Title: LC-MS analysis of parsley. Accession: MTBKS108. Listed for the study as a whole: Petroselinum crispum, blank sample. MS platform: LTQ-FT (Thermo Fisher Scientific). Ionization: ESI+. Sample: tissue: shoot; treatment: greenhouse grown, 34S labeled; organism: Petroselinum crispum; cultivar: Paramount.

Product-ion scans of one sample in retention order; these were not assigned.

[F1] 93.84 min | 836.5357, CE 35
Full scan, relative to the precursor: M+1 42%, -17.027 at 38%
821.2669:100%|575.5352:85%|313.3561:49%|593.4800:39%|337.2254:37%|803.3883:35%|574.3174:33%|314.2733:23%|592.3869:21%|541.4378:18%|564.3574:15%|565.2601:13%|820.0861:11%|445.0988:10%|641.1447:9%|335.3902:8%|802.6904:7%|336.2753:7%|767.2647:6%|591.3257:6%|542.2222:6%|563.3161:6%|533.1356:6%|749.6945:5%|332.2739:5%|619.2300:5%|540.7481:4%|461.2529:4%

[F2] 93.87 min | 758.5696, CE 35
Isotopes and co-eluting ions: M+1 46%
496.3779:100%|497.3199:92%|478.2971:86%|740.0201:86%|502.4241:77%|543.3104:53%|712.0792:44%|239.0054:41%|603.4700:41%|561.4271:37%|443.6735:32%|411.3435:29%|545.9027:28%|559.8875:28%|597.2484:27%|401.4858:27%|653.6658:27%|323.3445:26%|315.6769:25%|399.3565:24%|704.3223:23%|483.5778:23%|461.3912:22%|491.4207:22%|309.1473:22%|508.6947:21%|702.2795:21%|532.9315:21%

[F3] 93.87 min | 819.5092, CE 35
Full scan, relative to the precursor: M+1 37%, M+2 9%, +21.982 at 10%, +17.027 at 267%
591.4504:100%|801.4174:48%|573.5417:27%|313.3613:24%|541.3311:18%|563.3380:14%|335.3229:12%|783.5428:11%|261.2802:8%|747.3679:7%|317.3874:6%|765.3021:5%|593.3513:5%|580.7022:3%|589.3633:3%|427.1599:3%|353.3042:3%|721.5266:3%|453.3673:2%|720.6362:2%|508.3728:2%|369.3297:2%|331.1910:2%|681.6176:2%|759.6648:2%|270.1653:2%|545.6851:2%|649.5367:2%

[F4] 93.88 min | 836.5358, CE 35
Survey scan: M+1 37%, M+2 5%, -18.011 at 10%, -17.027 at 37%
820.2124:100%|574.4891:97%|592.2877:70%|802.5504:46%|313.2320:35%|314.3471:31%|335.2229:24%|336.2632:23%|564.2160:22%|542.3310:21%|541.1489:21%|591.0809:20%|573.7090:19%|784.3685:19%|563.1959:16%|801.8433:10%|261.2351:10%|609.3088:8%|819.3179:8%|766.4354:6%|490.1902:5%|318.2675:4%|499.8624:4%|682.3889:4%|748.4243:4%|316.9353:4%|730.3812:4%|466.9977:4%

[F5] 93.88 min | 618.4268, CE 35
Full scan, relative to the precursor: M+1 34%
582.2180:100%|600.4517:81%|599.7891:27%|233.2317:24%|221.2424:24%|383.3276:19%|414.2406:17%|269.2611:16%|490.4132:16%|337.1849:15%|567.2743:14%|303.1405:14%|299.3485:13%|377.0735:12%|360.2107:11%|257.3076:11%|549.4555:11%|209.1712:10%|208.1508:10%|365.3015:10%|317.2861:9%|399.4332:9%|506.8004:9%|432.4482:9%|457.4692:8%|312.3616:8%|476.3109:8%|292.2883:8%

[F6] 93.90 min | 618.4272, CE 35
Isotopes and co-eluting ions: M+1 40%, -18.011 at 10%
582.3670:100%|600.5285:90%|490.3845:35%|273.2229:29%|414.3324:28%|233.2059:26%|383.3323:25%|599.7780:21%|221.0737:20%|225.1559:19%|197.2005:17%|564.4457:15%|336.1880:14%|549.5098:13%|263.2798:13%|432.3984:13%|335.3920:12%|255.2417:11%|234.2195:10%|506.1130:10%|237.0830:10%|327.0483:10%|337.1833:10%|345.9469:10%|192.8897:10%|427.2472:9%|502.3049:9%|310.2551:9%

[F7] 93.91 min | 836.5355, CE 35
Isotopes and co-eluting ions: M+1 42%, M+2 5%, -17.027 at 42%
820.3669:100%|574.4554:71%|592.4173:64%|802.4027:55%|313.2585:42%|314.3443:28%|564.3639:23%|336.3107:23%|335.4164:20%|563.3496:20%|542.3347:19%|573.5361:19%|819.6847:17%|784.4779:17%|591.8004:13%|590.9561:13%|541.3459:12%|748.3794:10%|261.2265:6%|466.9897:6%|471.6972:4%|540.4178:4%|766.2482:4%|435.2126:4%|317.3582:4%|594.6052:4%|468.2353:3%|315.2993:3%

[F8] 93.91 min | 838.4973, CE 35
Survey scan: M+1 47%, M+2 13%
313.2542:100%|821.2801:99%|575.5284:98%|803.4263:74%|541.3690:63%|565.1246:54%|593.5397:53%|337.4138:50%|592.4619:36%|574.4182:36%|785.3721:32%|641.3255:26%|336.3534:20%|802.5464:18%|335.1357:17%|749.6210:17%|767.5453:16%|591.4636:14%|542.5651:14%|331.1916:14%|543.4261:14%|467.0619:12%|315.2338:12%|610.2121:11%|820.3214:11%|682.9001:10%|499.3035:8%|488.5569:8%

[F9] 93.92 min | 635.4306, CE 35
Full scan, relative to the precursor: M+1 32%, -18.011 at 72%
617.3497:100%|600.1243:24%|599.1595:22%|591.2040:22%|575.3301:21%|309.3816:19%|616.6387:16%|618.3567:14%|393.2902:12%|619.1313:11%|588.5103:10%|608.5554:9%|532.8504:9%|521.4222:9%|579.3516:8%|573.5319:7%|507.5829:7%|327.0427:7%|459.5448:7%|447.3900:6%|539.0532:6%|586.6960:6%|587.6313:6%|307.0807:5%|547.5417:5%|562.5764:5%|505.2484:5%|590.2653:5%

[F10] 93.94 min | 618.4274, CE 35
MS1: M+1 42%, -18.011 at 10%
582.3527:100%|600.3370:82%|490.3568:28%|255.2275:22%|383.3759:22%|414.2397:21%|221.0817:20%|209.1602:16%|285.0454:12%|567.3871:11%|181.0171:11%|247.2599:11%|599.5232:11%|233.2424:11%|365.2083:10%|197.2199:10%|299.2158:9%|549.4542:9%|564.0853:9%|347.2902:9%|391.9443:9%|225.1757:9%|223.0616:8%|476.5308:8%|245.1619:8%|409.6764:8%|271.2360:8%|399.2682:8%

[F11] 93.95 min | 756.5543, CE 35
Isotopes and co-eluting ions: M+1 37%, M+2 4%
559.2798:100%|500.5256:68%|644.5138:60%|531.5274:53%|496.4425:52%|643.7346:46%|478.4758:40%|615.5659:36%|577.3806:34%|513.3172:30%|738.8077:27%|335.3453:27%|383.3231:24%|737.8215:21%|723.9167:18%|612.3681:17%|313.0572:16%|518.3845:16%|495.5085:16%|511.2830:14%|427.0370:13%|504.7900:13%|703.4418:13%|645.5922:12%|611.1967:12%|299.2653:11%|372.0585:11%|541.5278:10%

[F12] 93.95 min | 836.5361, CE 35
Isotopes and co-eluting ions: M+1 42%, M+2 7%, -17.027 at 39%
820.2552:100%|592.2520:76%|574.5551:58%|802.4084:41%|313.2286:27%|335.2897:27%|336.3617:17%|542.3691:17%|563.2994:16%|541.3632:12%|573.5223:12%|564.4381:11%|784.1862:9%|590.6747:7%|766.3315:6%|467.2842:6%|262.1639:5%|528.3170:4%|748.4210:3%|318.3126:3%|468.3132:3%|784.8505:3%|576.6000:3%|317.2572:3%|500.3871:2%|353.3452:2%|255.2985:2%|354.2424:2%

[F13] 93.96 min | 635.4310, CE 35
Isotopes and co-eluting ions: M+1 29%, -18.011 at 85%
617.3427:100%|599.5020:38%|575.3862:33%|365.4292:20%|423.4175:18%|463.0232:16%|547.4021:16%|591.2408:16%|597.5532:15%|345.1056:14%|573.4348:12%|323.3262:12%|449.1597:11%|397.2581:11%|314.1086:11%|427.3773:10%|217.0572:10%|600.2910:9%|560.5068:9%|487.1877:9%|503.3930:8%|375.2264:8%|403.4567:8%|598.3277:7%|476.3935:7%|339.3000:7%|343.2968:6%|463.6630:6%

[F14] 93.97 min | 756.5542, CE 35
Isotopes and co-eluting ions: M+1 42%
644.6456:100%|577.1879:94%|559.4781:85%|500.2690:58%|531.3809:38%|703.4444:37%|477.9830:35%|599.6124:31%|643.4631:28%|496.3275:24%|615.5472:23%|513.5539:22%|594.4255:21%|595.4179:20%|351.0261:16%|518.5490:16%|626.6882:15%|657.7073:15%|738.4339:14%|313.2520:13%|407.4279:13%|686.5501:12%|423.0914:11%|352.3989:11%|370.1536:10%|740.2422:10%|494.9355:10%|573.8340:10%

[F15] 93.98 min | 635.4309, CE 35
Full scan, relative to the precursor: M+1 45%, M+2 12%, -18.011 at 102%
617.2723:100%|618.5347:58%|599.4114:45%|494.3329:35%|221.0188:29%|577.5369:27%|407.4043:27%|406.0022:26%|449.4069:23%|345.3828:22%|506.4113:22%|485.2343:21%|350.9282:20%|512.5027:19%|373.1580:18%|427.0662:18%|483.4487:18%|547.2079:18%|431.1482:17%|581.4472:17%|343.3636:16%|517.1830:16%|582.2431:16%|305.6821:15%|491.2845:15%|559.0856:15%|605.6645:15%|191.1981:14%

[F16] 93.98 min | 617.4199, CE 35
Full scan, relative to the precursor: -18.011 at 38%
599.3868:100%|431.3863:17%|581.5283:10%|373.3968:7%|225.1659:6%|409.2496:5%|355.2448:5%|195.2307:5%|311.2287:5%|505.2557:5%|321.2182:5%|221.0818:5%|223.2804:4%|541.4587:4%|181.1041:4%|289.3152:4%|209.0745:4%|413.3768:4%|377.1742:4%|259.1708:4%|559.4656:4%|271.1776:3%|537.2078:3%|499.2000:3%|365.4235:3%|275.2512:3%|277.2525:3%|523.4092:3%

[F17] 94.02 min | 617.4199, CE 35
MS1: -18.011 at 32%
599.4728:100%|431.3823:20%|221.1983:9%|581.4281:8%|225.1543:7%|263.2067:7%|377.3253:6%|559.7330:5%|417.3763:5%|311.1787:4%|223.1229:4%|349.3340:4%|364.9512:4%|575.5010:4%|277.1848:4%|391.4022:4%|413.2944:4%|541.5237:4%|389.1232:3%|285.2284:3%|399.2725:3%|529.3453:3%|291.3088:3%|395.2654:3%|209.2152:3%|379.1838:3%|557.6242:3%|289.3606:3%

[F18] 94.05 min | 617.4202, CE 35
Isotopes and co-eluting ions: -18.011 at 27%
599.4692:100%|581.5096:27%|431.3521:25%|598.8152:15%|559.4633:13%|391.2577:10%|221.0699:10%|523.3790:9%|377.3314:9%|311.1423:9%|427.2601:8%|575.4626:8%|237.2608:7%|259.2910:6%|413.2402:6%|275.1267:6%|337.3182:6%|449.0482:6%|209.1118:6%|499.5102:6%|225.1432:6%|541.4728:6%|355.2126:6%|211.1444:5%|571.4734:5%|289.2889:5%|415.2782:5%|347.4129:4%

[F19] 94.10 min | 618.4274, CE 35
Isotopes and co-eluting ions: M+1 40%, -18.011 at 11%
601.3830:100%|583.3786:81%|491.3889:36%|559.3664:23%|221.2608:19%|476.3480:18%|255.0654:18%|343.2786:17%|208.1395:16%|420.4371:16%|237.2979:16%|322.3166:15%|586.0881:14%|365.3774:13%|509.4663:13%|400.4903:12%|224.8861:12%|337.7815:12%|209.2103:12%|274.0101:12%|412.4216:11%|384.2860:11%|377.3528:11%|299.1678:11%|429.4218:11%|288.1004:10%|375.1727:10%|350.2209:10%

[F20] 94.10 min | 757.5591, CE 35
645.5945:100%|478.3293:64%|499.2171:50%|501.2899:41%|655.7436:40%|566.9458:39%|595.0537:34%|577.7366:33%|739.4449:33%|432.3055:32%|616.1093:32%|657.6342:29%|500.5328:29%|740.4512:25%|335.1121:24%|697.3000:24%|525.2427:24%|651.2816:21%|417.7288:21%|706.0204:20%|287.2559:19%|496.0300:15%|713.0463:15%|644.6907:14%|707.2270:14%|344.3716:14%|602.6492:13%|469.0604:13%

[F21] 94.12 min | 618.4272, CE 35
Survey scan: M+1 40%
601.4141:100%|583.3563:93%|255.2385:44%|415.0614:32%|491.3806:30%|272.1020:18%|221.2206:18%|291.2447:16%|360.2687:15%|222.1847:14%|233.0959:14%|256.2178:14%|209.1991:14%|267.7285:13%|559.8723:13%|266.3075:13%|279.2787:12%|434.9643:12%|213.1618:12%|454.7026:12%|282.1775:12%|326.3485:12%|349.1606:12%|285.2798:12%|323.1730:11%|505.0189:11%|346.1434:11%|339.1913:11%

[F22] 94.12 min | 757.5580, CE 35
739.9428:100%|496.4963:76%|738.9839:61%|500.2991:55%|501.6019:52%|403.3923:38%|681.8589:35%|713.4611:29%|668.8376:29%|497.5370:26%|553.2086:25%|645.0604:25%|434.3542:24%|593.3401:23%|726.2298:23%|347.2826:22%|582.5499:21%|505.3922:21%|716.1362:20%|529.2949:20%|349.0558:20%|352.9224:19%|638.9238:18%|395.9549:18%|725.3774:18%|600.5959:17%|343.3021:17%|281.1738:17%

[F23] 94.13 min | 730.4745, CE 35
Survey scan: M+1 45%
533.4583:100%|677.3368:85%|589.4299:78%|501.4088:50%|695.2187:36%|575.4139:22%|645.2132:21%|711.6186:12%|663.3205:12%|712.6674:12%|694.5009:9%|475.2776:6%|627.2941:5%|458.0250:5%|609.2897:5%|307.1768:5%|483.5717:5%|690.2456:4%|599.4659:4%|685.2372:4%|365.3122:3%|508.9828:3%|667.4378:3%|532.7465:3%|569.0065:3%|670.8844:3%|614.4134:3%|701.5315:3%

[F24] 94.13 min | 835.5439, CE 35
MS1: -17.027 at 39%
818.2495:100%|574.3988:70%|592.3484:55%|313.2301:37%|800.5093:36%|561.4443:28%|314.2264:25%|539.3359:20%|540.2789:19%|335.3319:17%|573.3670:17%|591.2997:14%|336.3047:13%|562.4062:10%|782.5262:10%|262.0054:9%|469.3507:9%|746.3537:8%|579.4330:4%|694.6268:4%|465.1253:4%|733.2932:4%|609.5252:4%|616.3402:3%|476.3575:3%|261.2404:3%|805.4092:3%|526.4301:3%

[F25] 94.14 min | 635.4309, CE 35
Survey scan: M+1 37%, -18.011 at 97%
618.3649:100%|495.3508:23%|580.5456:17%|572.3743:17%|587.2462:16%|513.4592:15%|493.3200:13%|504.7288:13%|222.1943:9%|449.2276:9%|259.1898:9%|351.0178:9%|619.0437:9%|425.1165:8%|463.2812:8%|500.8529:8%|400.1928:8%|298.9308:7%|589.0332:7%|448.4410:7%|392.1753:7%|434.3987:6%|365.0353:6%|481.5224:6%|502.7394:6%|325.2827:6%|600.1635:5%|310.2589:5%

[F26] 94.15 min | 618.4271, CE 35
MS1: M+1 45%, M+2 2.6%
601.4804:100%|583.4615:73%|383.4607:18%|415.2117:17%|337.3662:15%|282.9484:14%|550.5872:14%|271.2861:13%|222.0836:12%|204.1026:11%|491.2869:11%|582.8356:11%|485.1652:10%|400.3010:10%|275.3156:10%|384.3152:10%|309.2037:9%|343.9317:9%|565.3499:9%|499.5113:9%|561.4817:9%|286.2473:9%|464.1214:9%|361.1597:9%|300.3120:9%|430.4297:8%|364.3850:8%|559.4534:8%

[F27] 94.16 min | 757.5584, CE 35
645.5198:100%|739.0994:84%|623.5919:78%|617.6057:74%|496.1166:51%|683.2167:50%|500.6116:48%|478.3972:43%|447.5081:43%|445.2474:41%|587.4933:39%|421.6555:37%|697.6980:37%|722.2204:36%|409.2807:35%|307.2137:33%|417.1214:33%|704.6158:32%|457.2600:32%|577.1653:31%|514.5464:30%|505.1421:29%|511.3148:29%|593.4739:27%|651.1769:26%|354.0792:25%|326.7321:22%|546.6502:22%

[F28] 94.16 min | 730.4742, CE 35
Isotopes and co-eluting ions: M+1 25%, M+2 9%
533.3724:100%|677.5401:78%|501.4770:73%|589.5506:67%|575.5216:32%|676.8115:18%|694.4726:17%|695.2502:15%|663.4477:12%|645.1722:8%|475.4481:7%|627.4073:7%|445.4728:7%|483.7245:5%|515.0262:4%|712.4271:4%|477.7706:4%|353.4332:4%|714.2814:4%|681.7872:4%|711.7571:3%|377.2064:3%|713.4927:3%|399.3255:3%|507.5665:3%|511.4764:3%|502.4608:3%|659.4918:3%

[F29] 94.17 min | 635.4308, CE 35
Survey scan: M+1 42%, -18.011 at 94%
618.4325:100%|299.1533:39%|495.4979:31%|613.1705:28%|347.2466:26%|434.4467:26%|576.6157:21%|578.4241:20%|552.3162:20%|600.0127:18%|548.8049:17%|420.3603:16%|511.4741:16%|435.4475:15%|619.3622:14%|560.3647:13%|550.6442:13%|317.0532:12%|577.4886:12%|601.0820:12%|535.3279:12%|428.4723:11%|289.9161:11%|336.1869:11%|532.5705:10%|591.3232:10%|286.2360:10%|300.2346:9%

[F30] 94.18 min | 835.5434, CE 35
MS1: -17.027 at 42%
818.3171:100%|574.5265:81%|313.3782:45%|592.5681:38%|591.7153:29%|800.3966:28%|314.2365:23%|335.3931:19%|539.0127:17%|573.6017:15%|782.6219:12%|336.4008:12%|540.3049:12%|562.3099:9%|746.1599:7%|682.3181:7%|465.3871:6%|817.1483:5%|561.1378:5%|764.4110:4%|261.3209:4%|694.5170:4%|577.5865:3%|619.5120:3%|262.1260:3%|705.5635:3%|543.2554:3%|633.2321:3%
